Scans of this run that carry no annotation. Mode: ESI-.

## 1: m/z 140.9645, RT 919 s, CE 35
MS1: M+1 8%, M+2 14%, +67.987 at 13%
# mz	Relative intensity
74.993	100
63.961	5

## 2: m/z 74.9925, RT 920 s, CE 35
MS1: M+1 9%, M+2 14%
# mz	Relative intensity
74.993	100
59.966	1

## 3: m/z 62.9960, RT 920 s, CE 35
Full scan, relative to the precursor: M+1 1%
# mz	Relative intensity
62.996	100

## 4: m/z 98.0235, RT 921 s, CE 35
# mz	Relative intensity
98.024	100
68.990	3
52.024	2
90.075	2
83.941	2
68.998	2
55.981	2

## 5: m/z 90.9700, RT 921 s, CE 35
# mz	Relative intensity
90.970	100
74.990	8
50.002	4
64.018	1
65.998	1
54.906	1

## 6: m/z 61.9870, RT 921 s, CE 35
# mz	Relative intensity
61.987	100
61.995	29
60.992	1

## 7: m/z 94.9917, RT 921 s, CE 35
# mz	Relative intensity
94.992	100
76.969	73
58.971	2

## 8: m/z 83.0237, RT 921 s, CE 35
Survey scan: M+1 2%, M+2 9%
# mz	Relative intensity
83.024	100
65.013	1

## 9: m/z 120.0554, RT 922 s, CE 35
# mz	Relative intensity
120.056	100
94.992	46
61.987	5
65.013	4
79.029	3
93.984	2
105.919	2
54.084	1

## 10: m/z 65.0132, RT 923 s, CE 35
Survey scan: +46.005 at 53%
# mz	Relative intensity
65.013	100
64.005	2
64.969	1

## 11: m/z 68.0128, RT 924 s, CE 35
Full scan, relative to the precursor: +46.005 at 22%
# mz	Relative intensity
68.013	100
50.002	35
65.997	3

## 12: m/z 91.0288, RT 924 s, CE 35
# mz	Relative intensity
91.029	100
74.990	41
50.002	22
64.018	6
59.966	5
86.073	3
65.013	3

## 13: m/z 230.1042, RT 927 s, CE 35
# mz	Relative intensity
190.974	100
74.992	46
148.961	31
143.019	28
216.925	28
225.942	28
203.946	16
212.988	16
75.993	15
205.101	14
216.939	12
115.051	12
106.914	11
51.019	11

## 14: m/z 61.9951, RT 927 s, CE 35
# mz	Relative intensity
61.987	100
61.995	30
60.992	1

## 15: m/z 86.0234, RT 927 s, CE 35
# mz	Relative intensity
86.024	100
72.003	11
79.883	9
60.041	9
72.027	9

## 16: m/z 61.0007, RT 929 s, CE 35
# mz	Relative intensity
60.992	100

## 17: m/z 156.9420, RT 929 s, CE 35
# mz	Relative intensity
90.970	100
93.053	23
74.993	11
130.040	8
156.943	6
92.049	5
133.984	4
115.029	3
65.013	3
79.980	3
131.019	2

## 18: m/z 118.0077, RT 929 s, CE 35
# mz	Relative intensity
94.992	100
100.925	20
64.018	15
65.013	14
91.029	11
74.032	8
77.013	7
118.008	6
52.013	3

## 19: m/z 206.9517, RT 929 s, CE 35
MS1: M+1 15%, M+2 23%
# mz	Relative intensity
206.952	100
132.983	7
74.993	1
126.904	1

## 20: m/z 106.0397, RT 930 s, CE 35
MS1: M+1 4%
# mz	Relative intensity
106.040	100
65.013	15
64.018	12
79.029	1
102.922	1
59.995	1

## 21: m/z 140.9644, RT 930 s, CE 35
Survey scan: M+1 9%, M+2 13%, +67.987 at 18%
# mz	Relative intensity
74.993	100
63.961	4
75.993	3
140.965	2

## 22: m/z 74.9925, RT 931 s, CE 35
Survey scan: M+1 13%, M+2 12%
# mz	Relative intensity
74.993	100
59.966	1

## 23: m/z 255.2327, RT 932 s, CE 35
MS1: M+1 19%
# mz	Relative intensity
255.233	100
148.961	3
74.993	2
241.923	2
228.933	2
172.976	2
72.992	1
241.911	1
214.933	1
242.922	1
188.954	1
236.908	1
158.996	1
94.992	1

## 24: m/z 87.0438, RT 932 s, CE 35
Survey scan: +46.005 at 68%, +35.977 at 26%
# mz	Relative intensity
87.044	100
77.986	5
77.062	5

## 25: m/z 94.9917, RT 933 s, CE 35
# mz	Relative intensity
94.992	100
76.969	60
58.971	2

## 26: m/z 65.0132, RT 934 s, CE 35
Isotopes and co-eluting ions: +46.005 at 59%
# mz	Relative intensity
65.013	100
64.005	3
64.969	1
63.961	1

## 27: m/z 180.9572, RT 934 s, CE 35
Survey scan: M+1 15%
# mz	Relative intensity
74.993	100
140.965	44
158.975	14
180.957	4

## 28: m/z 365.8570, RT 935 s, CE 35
# mz	Relative intensity
343.861	100
222.184	81
61.987	79
222.196	74
72.992	62
352.376	54
330.870	49
339.874	42
357.930	42
152.974	41
353.368	40
317.882	40
200.997	38
348.383	37

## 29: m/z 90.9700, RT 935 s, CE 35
# mz	Relative intensity
90.970	100
74.990	8
50.002	4

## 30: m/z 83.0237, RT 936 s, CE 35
# mz	Relative intensity
83.024	100
65.013	1

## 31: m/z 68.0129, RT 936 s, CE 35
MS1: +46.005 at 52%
# mz	Relative intensity
68.013	100
50.002	39
65.997	3

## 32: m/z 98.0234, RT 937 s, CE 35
# mz	Relative intensity
98.024	100
71.996	3
70.029	2

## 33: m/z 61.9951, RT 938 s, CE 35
# mz	Relative intensity
61.987	100
61.995	28

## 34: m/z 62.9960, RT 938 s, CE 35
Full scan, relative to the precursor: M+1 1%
# mz	Relative intensity
62.996	100
60.992	1

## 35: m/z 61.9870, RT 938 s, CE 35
# mz	Relative intensity
61.987	100
61.995	27

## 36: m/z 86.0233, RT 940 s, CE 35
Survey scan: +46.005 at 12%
# mz	Relative intensity
86.024	100
81.292	11
68.313	10
74.437	10
62.879	9
74.446	9
76.177	9
52.571	9

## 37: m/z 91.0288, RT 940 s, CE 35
# mz	Relative intensity
91.029	100
74.990	59
50.002	27

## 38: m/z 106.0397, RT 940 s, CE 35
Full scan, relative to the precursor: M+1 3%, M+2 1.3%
# mz	Relative intensity
106.040	100
65.013	14
64.018	11
102.922	1
79.029	1
59.995	1

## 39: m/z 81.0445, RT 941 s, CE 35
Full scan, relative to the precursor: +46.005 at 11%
# mz	Relative intensity
81.045	100
65.013	17
64.018	4
68.891	1

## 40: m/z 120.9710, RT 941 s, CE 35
# mz	Relative intensity
94.992	100
120.971	32
93.033	3
65.997	3

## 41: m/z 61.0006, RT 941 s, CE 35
# mz	Relative intensity
60.992	100

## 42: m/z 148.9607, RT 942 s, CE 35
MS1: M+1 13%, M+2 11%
# mz	Relative intensity
148.961	100
74.993	59
106.040	2
75.993	1

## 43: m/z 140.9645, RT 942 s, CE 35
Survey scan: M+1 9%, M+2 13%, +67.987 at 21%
# mz	Relative intensity
74.993	100
63.961	5

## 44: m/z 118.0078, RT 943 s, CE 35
# mz	Relative intensity
94.992	100
100.925	20
64.018	17
65.013	12
77.013	11
91.029	11
74.032	4
56.967	3
88.894	3

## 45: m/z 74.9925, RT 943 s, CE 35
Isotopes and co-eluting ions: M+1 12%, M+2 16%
# mz	Relative intensity
74.993	100
59.966	1

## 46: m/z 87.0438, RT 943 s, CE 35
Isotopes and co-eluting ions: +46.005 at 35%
# mz	Relative intensity
87.044	100
62.078	6
57.898	5

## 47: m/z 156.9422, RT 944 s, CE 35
# mz	Relative intensity
90.970	100
93.053	20
130.040	12
74.993	11
65.013	4
156.943	4
92.049	4
115.029	4
133.984	3

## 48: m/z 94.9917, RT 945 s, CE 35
# mz	Relative intensity
94.992	100
76.969	58
58.971	2

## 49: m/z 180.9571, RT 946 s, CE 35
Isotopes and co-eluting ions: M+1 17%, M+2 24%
# mz	Relative intensity
74.993	100
140.965	41
158.975	16
180.957	4

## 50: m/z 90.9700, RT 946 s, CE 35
# mz	Relative intensity
90.970	100
74.989	8
50.002	2
64.018	1
59.966	1

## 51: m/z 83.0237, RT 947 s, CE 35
# mz	Relative intensity
83.024	100
65.013	1
56.000	1

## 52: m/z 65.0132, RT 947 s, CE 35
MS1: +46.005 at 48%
# mz	Relative intensity
65.013	100
64.005	2
64.969	1

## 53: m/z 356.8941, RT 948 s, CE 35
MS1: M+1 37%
# mz	Relative intensity
330.915	100
356.895	52
304.935	46
348.926	28
217.150	21
264.944	19
330.939	16
217.162	11
330.894	11
312.905	8
317.913	7
282.917	6
61.987	6
321.888	6

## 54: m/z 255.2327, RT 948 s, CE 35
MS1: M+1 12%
# mz	Relative intensity
255.233	100
241.923	2
148.961	2
172.976	2
214.933	2
74.993	2
228.933	1
241.911	1
236.909	1
232.944	1
207.949	1
188.953	1
76.990	1

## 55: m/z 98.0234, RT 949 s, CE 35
# mz	Relative intensity
98.024	100
74.085	2
86.913	2

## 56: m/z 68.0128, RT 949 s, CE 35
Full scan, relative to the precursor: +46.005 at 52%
# mz	Relative intensity
68.013	100
50.002	42
65.997	3

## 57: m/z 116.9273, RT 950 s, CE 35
# mz	Relative intensity
116.927	100
99.925	21
73.028	13
90.009	2
99.007	1
90.970	1
100.925	1

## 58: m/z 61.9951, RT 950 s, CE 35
# mz	Relative intensity
61.987	100
61.995	29
60.992	1

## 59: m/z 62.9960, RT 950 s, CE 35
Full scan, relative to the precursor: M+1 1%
# mz	Relative intensity
62.996	100
60.992	1

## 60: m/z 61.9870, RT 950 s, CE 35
# mz	Relative intensity
61.987	100
61.995	28

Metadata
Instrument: Q Exactive
Run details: method: HILIC negative mode DDA; material: standard mix of compounds in water; run type: standard; sample source: Standards; chromatography: HILIC; SeQuant ZIC- pHILIC (150 x 2.1mm,5um)
Project: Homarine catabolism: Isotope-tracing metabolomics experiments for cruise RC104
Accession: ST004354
